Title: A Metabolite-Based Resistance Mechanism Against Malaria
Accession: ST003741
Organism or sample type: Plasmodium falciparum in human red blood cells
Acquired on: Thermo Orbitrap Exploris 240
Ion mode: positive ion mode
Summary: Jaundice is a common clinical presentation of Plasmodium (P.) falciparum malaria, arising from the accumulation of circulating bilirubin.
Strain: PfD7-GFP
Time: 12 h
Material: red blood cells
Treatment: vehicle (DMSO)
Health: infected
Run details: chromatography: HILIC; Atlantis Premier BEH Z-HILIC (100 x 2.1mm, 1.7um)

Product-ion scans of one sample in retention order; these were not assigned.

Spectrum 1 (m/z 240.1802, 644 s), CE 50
195.0805 | 999
136.5135 | 639
61.6164 | 637
209.9398 | 602

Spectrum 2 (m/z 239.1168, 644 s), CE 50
89.0596 | 999
131.1178 | 843
88.0759 | 751
152.0374 | 630
161.1803 | 367
92.1047 | 318

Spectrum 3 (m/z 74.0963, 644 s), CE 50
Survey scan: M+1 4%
74.0963 | 999
46.0650 | 105

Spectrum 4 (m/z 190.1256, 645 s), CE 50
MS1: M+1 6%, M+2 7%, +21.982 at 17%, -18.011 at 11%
190.1256 | 999
46.3993 | 723

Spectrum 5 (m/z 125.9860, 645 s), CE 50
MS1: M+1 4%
108.0445 | 999
67.3528 | 430
41.1213 | 388
116.5249 | 364
42.7278 | 363

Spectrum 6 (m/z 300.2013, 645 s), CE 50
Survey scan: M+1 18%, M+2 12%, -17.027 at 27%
216.3184 | 999
59.0802 | 976
125.8531 | 902
64.4151 | 900
58.8813 | 889
104.4748 | 886
162.2529 | 858
150.2850 | 843

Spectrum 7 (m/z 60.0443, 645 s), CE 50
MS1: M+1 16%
60.0443 | 999
43.0178 | 342
42.0337 | 24

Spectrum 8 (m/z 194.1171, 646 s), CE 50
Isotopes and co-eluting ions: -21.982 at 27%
135.0438 | 999
194.1172 | 477
58.0651 | 336
107.0490 | 292

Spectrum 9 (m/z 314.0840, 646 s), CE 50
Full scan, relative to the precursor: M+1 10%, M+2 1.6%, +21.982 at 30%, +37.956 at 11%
314.0846 | 999
100.8445 | 694
154.2997 | 650
90.5613 | 633
50.5543 | 630
117.8539 | 624
116.8396 | 603
56.7422 | 573
119.5508 | 564

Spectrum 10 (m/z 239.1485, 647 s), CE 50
89.0595 | 999
131.1180 | 885
88.0758 | 687
70.0653 | 567
152.0374 | 540

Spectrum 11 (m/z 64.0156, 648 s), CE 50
62.3804 | 999
52.7976 | 988
44.4706 | 974

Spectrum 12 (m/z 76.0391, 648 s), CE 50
76.0393 | 999
44.6400 | 684
41.9788 | 662
69.4412 | 653

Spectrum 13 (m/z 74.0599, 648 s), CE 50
46.0650 | 999
74.0601 | 81

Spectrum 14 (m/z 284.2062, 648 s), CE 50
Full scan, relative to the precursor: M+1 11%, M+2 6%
53.5193 | 999
148.2904 | 886
80.8113 | 846

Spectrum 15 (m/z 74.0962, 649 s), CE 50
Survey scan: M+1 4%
74.0963 | 999
46.0650 | 106

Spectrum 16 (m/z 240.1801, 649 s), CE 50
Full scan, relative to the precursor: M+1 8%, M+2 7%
167.0927 | 999
232.9105 | 988
55.9652 | 979
191.0490 | 977
220.2580 | 967
212.8195 | 961
63.0935 | 953
92.0671 | 926
104.8722 | 904
112.9007 | 896

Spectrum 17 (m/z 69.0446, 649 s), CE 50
69.0447 | 999
43.4745 | 117
56.7829 | 116
55.3781 | 113

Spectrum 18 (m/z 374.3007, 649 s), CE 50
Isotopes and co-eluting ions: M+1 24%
68.8035 | 999
104.7251 | 939
309.3689 | 912
232.5946 | 801

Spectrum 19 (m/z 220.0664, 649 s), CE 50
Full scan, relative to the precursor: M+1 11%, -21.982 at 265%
114.9691 | 999
70.4451 | 888
144.4855 | 843
54.0375 | 834

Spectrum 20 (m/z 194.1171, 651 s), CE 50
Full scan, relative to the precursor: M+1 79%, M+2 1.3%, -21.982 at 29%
135.0437 | 999
194.1172 | 535
107.0495 | 263
58.0652 | 256

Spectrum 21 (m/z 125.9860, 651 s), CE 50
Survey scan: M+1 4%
108.0445 | 999
90.8614 | 531

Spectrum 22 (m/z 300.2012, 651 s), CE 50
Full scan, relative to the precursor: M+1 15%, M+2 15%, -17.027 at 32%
127.1855 | 999
54.9014 | 809
206.0509 | 788
173.9597 | 767

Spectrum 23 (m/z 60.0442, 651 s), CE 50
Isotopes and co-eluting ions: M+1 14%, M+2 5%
60.0443 | 999
43.0178 | 347
42.0337 | 26

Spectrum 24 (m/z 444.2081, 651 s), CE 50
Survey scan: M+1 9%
70.0653 | 999
72.0809 | 871
212.9034 | 793
50.0222 | 677

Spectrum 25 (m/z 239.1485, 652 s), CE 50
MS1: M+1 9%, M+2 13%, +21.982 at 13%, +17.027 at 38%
89.0597 | 999
131.1180 | 667
139.1092 | 403
70.0653 | 367

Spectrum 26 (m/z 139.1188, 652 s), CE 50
139.1227 | 999
92.1103 | 191
111.0917 | 136
97.0763 | 80
98.0966 | 60
114.1066 | 52

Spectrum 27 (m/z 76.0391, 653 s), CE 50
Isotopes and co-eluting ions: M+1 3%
76.0396 | 999
58.5760 | 964
48.6677 | 917
53.0328 | 855
46.1845 | 790
61.4146 | 762

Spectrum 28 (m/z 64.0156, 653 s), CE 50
40.8408 | 999
48.4399 | 958

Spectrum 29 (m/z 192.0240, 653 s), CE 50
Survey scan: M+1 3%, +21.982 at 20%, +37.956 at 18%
62.9816 | 999
94.5205 | 695
152.4548 | 683
125.3068 | 675
71.7107 | 657
69.5367 | 645
51.0855 | 599
58.9642 | 578

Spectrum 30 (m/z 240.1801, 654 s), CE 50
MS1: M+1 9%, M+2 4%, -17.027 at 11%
50.5506 | 999
150.6558 | 768
61.6546 | 700

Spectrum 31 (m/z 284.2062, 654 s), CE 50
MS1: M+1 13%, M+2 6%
56.9975 | 999
116.4253 | 875
77.5077 | 831
62.9520 | 830
53.5752 | 798
50.4552 | 760

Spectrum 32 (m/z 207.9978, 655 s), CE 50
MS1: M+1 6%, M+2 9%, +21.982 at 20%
69.5758 | 999
101.1549 | 920
56.2357 | 918
47.1062 | 803
48.4358 | 764

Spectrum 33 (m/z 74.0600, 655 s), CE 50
46.0650 | 999
74.0602 | 78

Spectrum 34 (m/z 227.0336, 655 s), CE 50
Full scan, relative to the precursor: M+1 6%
140.0019 | 999
56.9644 | 595
129.3570 | 581
105.4258 | 533
65.4762 | 533

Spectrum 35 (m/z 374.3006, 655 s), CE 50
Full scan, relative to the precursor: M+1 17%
249.7489 | 999
68.9181 | 955
70.3571 | 930
81.3792 | 929
60.2232 | 893
88.1646 | 889
125.2373 | 878

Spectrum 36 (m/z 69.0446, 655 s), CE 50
69.0447 | 999
53.5973 | 159
41.3374 | 155
59.1545 | 147
63.8334 | 139
46.0285 | 135

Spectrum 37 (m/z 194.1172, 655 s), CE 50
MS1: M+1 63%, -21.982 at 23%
135.0438 | 999
194.1180 | 483
58.0651 | 299
107.0492 | 230
92.0051 | 81

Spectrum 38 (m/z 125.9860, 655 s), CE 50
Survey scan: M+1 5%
108.0445 | 999
96.9292 | 403
54.2456 | 390

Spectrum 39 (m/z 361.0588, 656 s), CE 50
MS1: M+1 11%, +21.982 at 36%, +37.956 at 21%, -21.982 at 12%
214.0070 | 999
104.3898 | 175
106.3778 | 171

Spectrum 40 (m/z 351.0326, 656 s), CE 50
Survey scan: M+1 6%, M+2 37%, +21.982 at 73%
315.0093 | 999
116.9852 | 944
85.0284 | 823
91.0611 | 778
143.1465 | 711

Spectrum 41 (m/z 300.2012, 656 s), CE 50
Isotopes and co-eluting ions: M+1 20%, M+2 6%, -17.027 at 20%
74.1968 | 999
114.9380 | 927
65.1835 | 913
170.5657 | 907
258.5307 | 904
80.1476 | 832

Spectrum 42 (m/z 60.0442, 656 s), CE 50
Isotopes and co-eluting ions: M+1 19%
60.0443 | 999
43.0178 | 386
42.0336 | 21

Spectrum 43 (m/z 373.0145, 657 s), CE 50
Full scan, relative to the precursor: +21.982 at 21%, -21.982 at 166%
181.9716 | 999
158.7962 | 555
197.4825 | 510
91.5788 | 495
259.3058 | 495
194.0307 | 493
219.6234 | 481
52.1540 | 478
260.6648 | 474
110.6022 | 460

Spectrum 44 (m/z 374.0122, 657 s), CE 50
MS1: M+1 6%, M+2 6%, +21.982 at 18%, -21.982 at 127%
337.9879 | 999
182.9707 | 971
74.8537 | 886
85.6424 | 779
59.7951 | 761
56.7597 | 735
61.5768 | 699
60.9467 | 674
55.4955 | 654

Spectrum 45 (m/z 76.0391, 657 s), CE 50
76.0389 | 999
54.6737 | 625
73.3992 | 552

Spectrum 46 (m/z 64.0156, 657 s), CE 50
53.6850 | 999
49.0692 | 975
44.2818 | 894

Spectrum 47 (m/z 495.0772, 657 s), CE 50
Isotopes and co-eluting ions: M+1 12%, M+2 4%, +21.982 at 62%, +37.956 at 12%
240.0195 | 999
258.0289 | 760
84.0443 | 607
148.0606 | 605

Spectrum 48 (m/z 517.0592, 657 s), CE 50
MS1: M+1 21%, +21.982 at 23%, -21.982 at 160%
280.0129 | 999
455.1000 | 632
278.2327 | 628
94.5426 | 547
102.1666 | 510
104.7210 | 486

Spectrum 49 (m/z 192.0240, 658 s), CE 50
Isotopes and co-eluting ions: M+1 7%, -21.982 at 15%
192.0250 | 999
62.9817 | 965
77.0510 | 451
140.0162 | 443

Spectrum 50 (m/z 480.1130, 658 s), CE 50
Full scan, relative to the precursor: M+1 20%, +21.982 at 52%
74.4619 | 999
60.2623 | 858
84.5944 | 771

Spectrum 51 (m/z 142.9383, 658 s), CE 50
100.1122 | 999
72.0808 | 527
128.8272 | 369
73.0012 | 354
79.8932 | 296
60.9654 | 272

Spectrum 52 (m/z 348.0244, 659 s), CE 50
136.0617 | 999
97.0283 | 80

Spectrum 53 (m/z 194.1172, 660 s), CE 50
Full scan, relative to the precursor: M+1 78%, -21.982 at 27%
135.0440 | 999
194.1179 | 716
58.0651 | 314
107.0491 | 163

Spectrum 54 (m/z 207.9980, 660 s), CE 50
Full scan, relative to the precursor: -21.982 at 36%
126.3111 | 999
106.2465 | 994
68.3285 | 990
70.7648 | 934
205.0610 | 903
54.2633 | 894

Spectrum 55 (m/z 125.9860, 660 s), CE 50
108.0445 | 999
61.9762 | 477
41.0020 | 434
88.9005 | 396
65.8941 | 389

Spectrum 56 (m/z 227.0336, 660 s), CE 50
140.0021 | 999
67.4997 | 940

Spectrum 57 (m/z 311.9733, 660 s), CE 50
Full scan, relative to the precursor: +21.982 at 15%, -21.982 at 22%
164.9203 | 999
202.5863 | 456
206.1127 | 388
51.3558 | 373
150.7083 | 373
95.2684 | 346

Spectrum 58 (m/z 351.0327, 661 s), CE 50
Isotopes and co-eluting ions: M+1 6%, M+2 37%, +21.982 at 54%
85.0285 | 999
315.0116 | 600
159.9907 | 588
52.9811 | 378
203.9826 | 369

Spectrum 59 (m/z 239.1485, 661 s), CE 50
131.1178 | 999
89.0600 | 586
70.0652 | 493
88.0760 | 473
152.0377 | 304
99.0917 | 284

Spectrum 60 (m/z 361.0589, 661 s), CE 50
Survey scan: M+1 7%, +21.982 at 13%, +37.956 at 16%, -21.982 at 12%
214.0064 | 999
175.1166 | 240
127.1126 | 238
129.1596 | 205

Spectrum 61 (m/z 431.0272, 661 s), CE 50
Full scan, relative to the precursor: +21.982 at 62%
383.3841 | 999
160.9248 | 972
62.9742 | 887
62.0259 | 875

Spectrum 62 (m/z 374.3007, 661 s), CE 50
52.7965 | 999
62.8215 | 942

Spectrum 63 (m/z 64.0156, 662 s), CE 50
58.1264 | 999
42.2843 | 863

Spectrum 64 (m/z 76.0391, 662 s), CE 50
76.0393 | 999
43.3632 | 619
58.0651 | 564
49.0481 | 533
41.4584 | 500
64.6772 | 474
61.3305 | 464

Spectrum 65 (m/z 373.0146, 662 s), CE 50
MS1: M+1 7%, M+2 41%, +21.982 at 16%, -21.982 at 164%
181.9725 | 999
318.0592 | 506
57.0007 | 506
339.2611 | 478
77.0633 | 435

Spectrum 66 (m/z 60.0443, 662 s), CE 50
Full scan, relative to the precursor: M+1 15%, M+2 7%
60.0443 | 999
43.0178 | 393

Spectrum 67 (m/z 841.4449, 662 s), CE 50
110.0705 | 999
94.6465 | 718
113.3885 | 691
95.3353 | 678
101.2249 | 664
119.6875 | 662

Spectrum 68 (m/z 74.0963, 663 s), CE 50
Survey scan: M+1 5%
74.0963 | 999
46.0650 | 107

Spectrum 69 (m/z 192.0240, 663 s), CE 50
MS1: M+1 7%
62.9815 | 999
192.0248 | 828
167.9348 | 547
155.6305 | 546
52.1145 | 520
75.7069 | 497
50.7763 | 464
96.5831 | 447
107.5825 | 438

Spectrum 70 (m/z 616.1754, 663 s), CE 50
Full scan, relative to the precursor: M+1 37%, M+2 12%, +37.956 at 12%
616.1766 | 999
557.1609 | 876
498.1488 | 796
497.1453 | 376
483.1313 | 170
113.0126 | 113
255.9435 | 107
469.8006 | 90

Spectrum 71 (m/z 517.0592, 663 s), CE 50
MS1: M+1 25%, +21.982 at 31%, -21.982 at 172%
121.5979 | 999
67.1585 | 921
120.2825 | 825
134.0924 | 809
89.9961 | 801
88.4586 | 797
122.5637 | 789
164.0793 | 775

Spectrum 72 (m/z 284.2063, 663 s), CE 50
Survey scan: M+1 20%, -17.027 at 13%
145.2068 | 999
83.8698 | 836
59.5982 | 804
55.1949 | 802

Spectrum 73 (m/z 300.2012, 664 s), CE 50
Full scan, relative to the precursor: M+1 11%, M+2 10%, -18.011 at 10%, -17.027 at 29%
124.8862 | 999
50.5908 | 964
53.6644 | 894
93.2137 | 885
176.5957 | 881
53.9299 | 853
198.1095 | 838
126.7393 | 833
60.8571 | 799
66.5735 | 776

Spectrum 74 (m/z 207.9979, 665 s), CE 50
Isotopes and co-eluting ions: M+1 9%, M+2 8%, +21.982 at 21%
148.4756 | 999
53.5114 | 828
147.4314 | 817
118.7432 | 774
83.6417 | 767
188.5960 | 762
103.7627 | 722
114.6648 | 718

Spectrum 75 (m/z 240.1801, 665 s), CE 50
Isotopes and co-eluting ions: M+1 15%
75.0786 | 999
152.4406 | 875
194.2413 | 796
119.7531 | 795
77.6488 | 734

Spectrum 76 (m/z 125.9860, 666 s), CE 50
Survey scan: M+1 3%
108.0446 | 999
41.3370 | 433
45.6998 | 406
77.3721 | 402
73.6635 | 366

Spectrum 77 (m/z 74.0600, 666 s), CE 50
46.0650 | 999
74.0600 | 62

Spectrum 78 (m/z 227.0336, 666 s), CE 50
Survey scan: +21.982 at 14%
94.0956 | 999
190.9458 | 757
150.1216 | 738
56.9067 | 706
56.9650 | 683

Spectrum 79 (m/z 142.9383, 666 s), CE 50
100.1119 | 999
72.0808 | 435
70.5730 | 209
137.8536 | 197
49.3356 | 187
114.4777 | 176
55.5288 | 175

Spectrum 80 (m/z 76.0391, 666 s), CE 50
76.0393 | 999
44.1319 | 499
42.2979 | 446

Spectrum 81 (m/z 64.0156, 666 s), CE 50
59.9622 | 999
43.4476 | 996
61.5406 | 930
47.8426 | 895
52.9501 | 876
46.1426 | 875
58.6006 | 869
53.4485 | 867
40.1270 | 866
47.4070 | 862

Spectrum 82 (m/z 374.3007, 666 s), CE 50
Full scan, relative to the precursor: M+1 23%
175.9104 | 999
154.8401 | 832
196.1850 | 815
264.9079 | 797
175.9313 | 783

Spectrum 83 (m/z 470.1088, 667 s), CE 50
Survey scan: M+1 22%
289.1125 | 999
72.0747 | 948
120.1443 | 867

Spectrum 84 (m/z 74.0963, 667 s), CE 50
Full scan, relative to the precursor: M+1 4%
74.0964 | 999
46.0650 | 104

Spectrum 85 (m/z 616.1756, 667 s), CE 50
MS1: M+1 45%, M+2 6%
616.1751 | 999
498.1492 | 846
557.1628 | 758
497.1422 | 458
118.9101 | 110
358.9733 | 101
292.8914 | 97
118.8492 | 96
233.0428 | 91

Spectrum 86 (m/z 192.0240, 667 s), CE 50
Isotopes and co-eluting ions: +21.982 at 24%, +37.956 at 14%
122.6538 | 999
47.1048 | 973
114.7885 | 969
87.0418 | 837
57.6497 | 789

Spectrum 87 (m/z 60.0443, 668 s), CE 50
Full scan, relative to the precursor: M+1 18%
60.0443 | 999
43.0178 | 375
42.0337 | 26

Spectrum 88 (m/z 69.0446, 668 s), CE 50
69.0447 | 999
65.1713 | 114

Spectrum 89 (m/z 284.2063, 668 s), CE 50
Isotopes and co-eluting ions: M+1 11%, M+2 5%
131.9237 | 999
93.1704 | 955
66.5840 | 898
115.5612 | 853

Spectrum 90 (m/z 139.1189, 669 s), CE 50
139.1227 | 999
92.1102 | 185
98.0964 | 118
111.0920 | 106
121.0398 | 86
96.0805 | 60

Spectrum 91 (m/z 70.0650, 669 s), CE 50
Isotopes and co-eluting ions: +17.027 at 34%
70.0651 | 999
57.7556 | 170

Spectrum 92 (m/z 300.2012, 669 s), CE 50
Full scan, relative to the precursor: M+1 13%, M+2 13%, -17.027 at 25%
89.0595 | 999
282.2745 | 975
280.1786 | 941
256.1477 | 876

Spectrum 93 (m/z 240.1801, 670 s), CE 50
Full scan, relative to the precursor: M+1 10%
60.9305 | 999
94.7379 | 866
106.7572 | 863
111.6168 | 836

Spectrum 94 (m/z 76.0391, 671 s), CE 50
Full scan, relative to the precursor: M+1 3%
76.0392 | 999
48.4328 | 762
70.2009 | 627
59.0890 | 604

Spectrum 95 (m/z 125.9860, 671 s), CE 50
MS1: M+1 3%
108.0446 | 999
84.9593 | 366
50.6323 | 304
56.7683 | 292
42.1509 | 281

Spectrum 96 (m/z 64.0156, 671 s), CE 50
45.6404 | 999
45.2708 | 974
42.6167 | 971

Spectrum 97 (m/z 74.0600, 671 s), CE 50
46.0650 | 999
74.0602 | 69

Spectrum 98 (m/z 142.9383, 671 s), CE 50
100.1124 | 999
72.0809 | 394
120.9077 | 283
47.8517 | 260
110.8075 | 233

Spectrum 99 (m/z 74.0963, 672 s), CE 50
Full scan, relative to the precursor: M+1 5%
74.0964 | 999
46.0651 | 106

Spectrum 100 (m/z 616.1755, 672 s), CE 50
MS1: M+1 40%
616.1749 | 999
557.1625 | 959
498.1496 | 832
497.1448 | 372
483.1217 | 125
192.1326 | 100
104.0007 | 96
128.1588 | 95
